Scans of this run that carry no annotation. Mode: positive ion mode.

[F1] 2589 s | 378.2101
**tall [>25%]** 95.0289, 103.8620, 104.0174, 109.1008, 111.1160, 127.9632, 129.8410, 145.1168, 211.1000, 249.9389, 350.3599, 360.3680

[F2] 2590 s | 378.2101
**tall [>25%]** 360.3239, 361.3363
**medium [5-25%]** 85.1195, 95.0833, 97.0426, 109.1457, 111.0876, 113.1129, 115.0757, 123.1404, 139.1495, 140.0150, 141.1277, 151.1167, 155.1501, 195.1358, 196.2071, 220.1480, 234.0174, 294.2771, 311.1907, 318.3706, 343.2524, 350.4096
**short [<5%]** 101.1105, 121.1248, 157.1245, 248.1542, 255.7515, 266.2626, 292.3200, 293.3387, 306.3794, 315.2669, 320.3059, 369.6600

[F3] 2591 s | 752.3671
**tall [>25%]** 184.1008, 298.3237, 611.6687, 626.7320, 717.6469, 734.6277
**medium [5-25%]** 227.2879, 247.2756, 362.1775, 364.3745, 390.2692, 392.3509, 432.8475, 479.4201, 492.4639, 497.2490, 498.4703, 567.7449, 608.5344, 625.7081, 644.1339, 654.8440, 655.7470, 657.9742, 665.0021, 665.9428, 679.2664, 689.5222, 692.6047, 693.6849, 694.6167, 706.9928, 707.6967, 716.2559, 735.5534, 740.7560

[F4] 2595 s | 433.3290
**tall [>25%]** 85.1006, 127.0489, 141.0990, 148.9906, 275.1114, 289.0998, 293.1485, 307.1796
**medium [5-25%]** 99.0949, 415.4636
**short [<5%]** 195.1339, 321.2010

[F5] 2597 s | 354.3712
**tall [>25%]** 284.3245, 295.3182, 312.3651
**medium [5-25%]** 309.3588, 310.3853, 322.3778, 337.4102
**short [<5%]** 267.1059, 296.3479

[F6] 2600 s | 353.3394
**tall [>25%]** 335.3293, 353.3348
**medium [5-25%]** 95.0849, 97.1004, 109.1006, 111.1164, 123.1164, 135.1165, 149.1319, 285.2777, 317.3194
**short [<5%]** 99.0795, 106.0877, 107.0851, 114.0909, 121.1004, 125.0954, 125.1322, 132.8367, 137.1319, 139.1478, 149.1443, 151.1474, 163.1470, 167.1420, 171.1577, 181.1587, 191.1804, 207.2088, 235.2407, 247.2422, 295.2946, 318.3226, 321.3107, 323.8250, 336.3319

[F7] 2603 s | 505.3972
**tall [>25%]** 487.4556
**medium [5-25%]** 445.5303, 447.4447, 449.4805, 459.6743, 469.5733, 488.3210, 497.0031
**short [<5%]** 137.1345, 279.3470, 293.2598, 393.3632, 417.4656, 451.5397

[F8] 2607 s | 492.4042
**tall [>25%]** 448.3853, 475.4823
**medium [5-25%]** 433.4893, 437.3925, 457.4725
**short [<5%]** 349.3358, 476.4616

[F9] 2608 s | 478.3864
**tall [>25%]** 433.2647
**medium [5-25%]** 460.4153, 461.3434, 462.4229

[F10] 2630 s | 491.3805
**tall [>25%]** 473.4768
**medium [5-25%]** 123.1379, 431.5114, 433.4537, 435.3569, 445.4234, 455.5096, 474.5307
**short [<5%]** 446.3723, 463.5656

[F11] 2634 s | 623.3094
**tall [>25%]** 567.3178, 606.3079
**medium [5-25%]** 267.2320, 321.9750, 511.2758, 605.6970
**short [<5%]** 604.7458

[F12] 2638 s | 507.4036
**tall [>25%]** 489.4405
**medium [5-25%]** 471.4309
**short [<5%]** 448.3801, 451.3810, 461.5410

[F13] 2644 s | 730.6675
**tall [>25%]** 184.0727
**medium [5-25%]** 124.9994, 127.9330, 148.1961, 194.8444, 214.0552, 279.0637, 284.3289, 663.1710
**short [<5%]** 174.9569, 182.0023, 319.3557, 523.5445, 616.8571

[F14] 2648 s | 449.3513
**tall [>25%]** 85.1208, 99.0948, 141.1121, 142.1351, 289.0887, 290.1889, 291.1624, 308.2017, 309.2058, 431.3788
**medium [5-25%]** 86.1167, 100.1156, 109.0579, 123.1300, 149.0411, 151.0929, 165.1797, 307.1421, 391.4555, 393.2169, 413.4045
**short [<5%]** 137.1444, 167.0767, 191.2145, 389.3511

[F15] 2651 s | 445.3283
**tall [>25%]** 132.1377, 314.3405, 427.3547
**medium [5-25%]** 149.0227, 389.2223
**short [<5%]** 97.1002, 123.1168, 139.1475

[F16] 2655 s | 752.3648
**tall [>25%]** 184.0137, 392.2582, 611.4470, 693.6751, 707.4835, 717.5833, 734.3928, 735.6141
**medium [5-25%]** 223.1668, 335.2216, 364.2855, 390.3326, 391.3820, 413.5062, 437.3444, 469.3653, 479.2860, 489.3052, 495.9770, 497.3797, 498.4421, 567.7512, 569.5692, 592.4286, 595.4756, 620.7013, 622.4284, 625.6688, 626.6096, 662.6034, 665.5031, 671.7242, 694.4809, 698.6416, 722.9273, 743.8769

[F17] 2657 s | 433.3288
**tall [>25%]** 127.1421, 141.1638, 149.0354, 275.1137, 289.1201
**medium [5-25%]** 195.1266, 293.1479, 307.2142, 415.3860

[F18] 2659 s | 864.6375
**tall [>25%]** 227.1728, 255.2169, 847.6982
**short [<5%]** 487.3846, 515.3837, 679.6474, 846.8533

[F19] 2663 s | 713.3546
**tall [>25%]** 184.0561, 654.5435, 696.2336
**medium [5-25%]** 185.1219, 650.4423
**short [<5%]** 309.3799, 657.3815, 678.0123

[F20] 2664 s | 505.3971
**tall [>25%]** 487.5135
**medium [5-25%]** 284.3454, 377.4597, 391.4334, 421.4952, 435.4507, 447.4661, 449.3139, 469.4416, 476.4970, 488.5354
**short [<5%]** 165.0499, 193.2444, 237.1322, 255.0539, 413.3283, 430.8295, 460.5374, 470.1550, 499.0344

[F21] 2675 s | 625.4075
**tall [>25%]** 515.3132, 517.3627, 533.3147, 607.3989
**medium [5-25%]** 251.0432, 339.2875, 341.0876, 411.3711, 503.3768, 568.2507, 569.3307
**short [<5%]** 201.0658, 608.3513

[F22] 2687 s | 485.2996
**tall [>25%]** 429.2702, 467.4989, 468.3820
**medium [5-25%]** 163.1941, 271.2806, 282.2318, 284.1517, 323.3158, 340.3345, 354.3906, 359.3072, 397.4593, 425.2053, 426.4252, 427.3895, 430.3445, 439.3663, 441.3961, 449.4020, 450.4756, 453.9651, 457.5138, 466.6639
**short [<5%]** 137.1535, 179.1534, 191.2341, 235.1326, 253.1891, 257.2708, 261.3250, 295.2793, 351.7166, 400.2133, 421.4875, 447.2573, 468.9991

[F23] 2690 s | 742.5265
**tall [>25%]** 283.3058, 284.3304, 601.5336, 725.4106, 734.1840
**medium [5-25%]** 227.1924, 255.2703, 285.3438, 311.2469, 592.9152, 644.6448, 679.3581, 682.4756, 683.5482, 690.6160, 697.6573, 707.5185, 712.3920, 724.5245, 726.0801
**short [<5%]** 184.0378, 199.1246, 262.2672, 312.2180, 404.2690, 421.4494, 454.1253, 465.2808, 513.4264, 603.4390, 657.5776, 658.8760, 681.2658, 684.6014, 699.8657, 716.7779

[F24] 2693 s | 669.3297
**tall [>25%]** 295.3544, 652.0949
**medium [5-25%]** 277.2939, 308.1432, 309.2872, 340.0631, 356.4360, 361.2871, 362.2730, 557.5636, 611.8057, 613.4424, 624.4684, 630.7537, 631.6651, 632.6272, 633.6914, 650.8319
**short [<5%]** 151.1465, 210.1962, 299.2971, 363.1667, 462.4875, 470.3029, 484.2674, 519.0665, 529.5395, 533.5355, 551.3761, 552.6478, 577.2791, 591.6708, 595.6962, 608.6572, 609.6730, 625.6247

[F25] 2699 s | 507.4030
**tall [>25%]** 489.4637
**medium [5-25%]** 448.4397, 451.4404, 471.5460, 490.4347
**short [<5%]** 183.1959, 447.5318

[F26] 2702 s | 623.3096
**tall [>25%]** 267.2868, 322.1227, 567.3282, 605.7333, 606.3649
**medium [5-25%]** 511.3159, 604.5703
**short [<5%]** 228.2878, 229.2060, 249.2850, 309.3767, 563.5902, 565.2589

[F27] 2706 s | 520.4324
**tall [>25%]** 502.5482, 503.3704
**medium [5-25%]** 264.2712, 447.3203, 464.3706, 465.2891, 484.5285, 485.3341
**short [<5%]** 194.2303, 378.3932, 396.3568, 462.4635

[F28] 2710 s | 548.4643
**tall [>25%]** 493.3289, 513.4888, 530.4959, 531.3954, 548.4630
**medium [5-25%]** 348.3190, 437.2259, 488.5610, 492.6845
**short [<5%]** 210.0817, 211.1311, 237.2516, 418.5115, 489.7036, 503.5107, 512.3619

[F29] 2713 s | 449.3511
**tall [>25%]** 85.0822, 99.0905, 141.1503, 142.1534, 289.2457, 290.1857, 291.1509, 308.1940, 309.2070, 431.4165
**medium [5-25%]** 143.1588, 307.1798, 391.4727
**short [<5%]** 149.0682, 151.1638, 165.1446, 288.3320

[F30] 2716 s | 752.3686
**tall [>25%]** 184.0692, 611.6213, 694.5384, 734.5117, 735.6573
**medium [5-25%]** 361.3684, 364.4193, 375.3455, 389.3632, 392.3738, 450.2244, 467.5269, 485.1925, 491.5936, 497.4215, 498.3691, 565.4930, 567.5614, 569.5261, 606.9010, 620.3546, 625.5753, 626.7148, 635.6016, 647.6150, 653.5281, 654.5165, 663.1690, 665.5884, 676.4605, 691.5293, 692.5306, 693.5388, 706.7183, 708.6165, 717.8765

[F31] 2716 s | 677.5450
**tall [>25%]** 184.0727, 185.0762
**medium [5-25%]** 186.0769

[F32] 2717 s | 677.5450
**tall [>25%]** 184.0534, 185.0509
**medium [5-25%]** 186.0749, 555.4010, 621.4979, 659.6088

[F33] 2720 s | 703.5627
**tall [>25%]** 184.0459, 185.0521
**medium [5-25%]** 186.0018, 685.6030
**short [<5%]** 686.7068

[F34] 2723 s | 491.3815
**tall [>25%]** 473.5053
**medium [5-25%]** 123.0869, 435.3998, 455.4432, 474.4496
**short [<5%]** 109.1211, 137.0928, 377.4001, 431.4875, 433.5149, 445.4239, 446.4481

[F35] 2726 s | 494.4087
**tall [>25%]** 449.3815, 476.4473
**medium [5-25%]** 438.2202, 439.2741, 477.4512
**short [<5%]** 458.4398

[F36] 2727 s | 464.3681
**tall [>25%]** 419.3613, 446.4381, 447.3470
**medium [5-25%]** 123.0760, 236.2307, 338.3891, 404.4531, 405.4581, 406.3485, 407.2285, 408.4032, 409.4243, 429.5243, 432.3567, 436.5266
**short [<5%]** 101.1063, 124.1366, 194.1554, 207.1701, 251.2083, 253.2157, 267.1136, 277.1994, 295.2446, 296.2955, 303.3336, 320.6734, 334.3990, 364.3758, 372.4191, 378.3639, 383.4355, 390.3503, 403.7033, 417.6847, 420.3516

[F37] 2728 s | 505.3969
**tall [>25%]** 123.1489, 167.1822, 279.3254, 327.2510, 351.3250, 447.5387, 448.4416, 449.2458, 450.4492, 460.6527, 469.6650, 488.5872
**medium [5-25%]** 127.0186, 143.1833, 175.1142, 196.1639, 204.9289, 221.2083, 253.2645, 331.2957, 337.3855, 349.3579, 363.4315, 369.7740, 379.3322, 392.4229, 395.7049, 401.3128, 413.3739, 420.4658, 433.2895, 434.4953, 435.4669, 451.3682, 459.5485, 461.5326

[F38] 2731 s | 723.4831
**tall [>25%]** 540.4726, 664.4641
**medium [5-25%]** 146.9812, 184.0726

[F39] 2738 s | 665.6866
**tall [>25%]** 146.9812, 535.2971, 541.4753, 591.3549, 647.4204
**medium [5-25%]** 110.0535, 227.1995, 340.3558, 396.4402, 411.9718, 447.5134, 479.2292, 495.2650, 496.2722, 497.2295, 499.6706, 551.3325, 553.3010, 553.3462
**short [<5%]** 92.9327, 95.8697, 164.9657, 362.2252, 373.1705

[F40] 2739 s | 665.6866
**tall [>25%]** 326.3904, 340.4228, 609.3842, 647.5351
**medium [5-25%]** 541.5768, 591.4698, 630.7363
**short [<5%]** 542.5933, 648.5731

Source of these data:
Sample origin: Homo sapiens
Mass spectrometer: LTQ Orbitrap Velos
Extract: MPLEx chloroform phase (lipids)
Time: 36 h
Method: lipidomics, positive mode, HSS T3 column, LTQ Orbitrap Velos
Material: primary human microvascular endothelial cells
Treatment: icMERS-CoV infection
Title: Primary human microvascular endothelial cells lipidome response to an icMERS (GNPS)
